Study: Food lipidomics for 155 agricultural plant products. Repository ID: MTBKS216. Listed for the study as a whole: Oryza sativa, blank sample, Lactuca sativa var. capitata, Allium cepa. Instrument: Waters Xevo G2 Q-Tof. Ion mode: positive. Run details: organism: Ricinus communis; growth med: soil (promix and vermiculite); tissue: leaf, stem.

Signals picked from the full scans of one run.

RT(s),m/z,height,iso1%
71,149.0250,3.2e2,-
71,601.4382,3.2e2,-
71,391.2660,5.7e2,-
72,392.2766,3.1e2,-
72,316.3230,3.3e2,-
72,600.4195,5.0e2,-
72,497.3123,3.1e2,-
72,181.1200,3.1e2,-
73,265.1564,6.6e2,-
73,200.2031,3.1e2,-
73,599.4222,7.1e2,-
73,619.1071,3.2e2,-
74,199.1728,2.9e2,-
74,601.4213,4.1e2,-
74,433.2598,3.9e2,-
74,599.4132,6.4e2,-
74,155.9731,3.3e2,-
75,191.0672,5.9e2,-
75,391.2693,5.9e2,36
76,316.2838,1.9e3,-
76,197.0000,8.5e2,-
76,301.2182,2.9e2,-
76,259.1909,2.9e2,-
76,209.0819,1.9e3,20
76,206.0915,4.8e2,-
76,211.1068,3.5e2,-
77,532.3422,1.0e3,31
77,245.1766,5.6e2,-
77,822.1114,4.8e2,-
77,694.4057,3.0e2,-
77,265.1427,1.8e3,-
77,129.1047,4.4e2,-
78,150.0238,1.3e3,-
78,301.1338,5.4e2,-
79,167.0344,1.3e3,-
79,251.1331,3.2e2,-
80,191.0717,1.1e3,-
80,150.0316,8.2e2,-
80,519.3263,4.3e2,-
80,281.1662,3.4e2,-
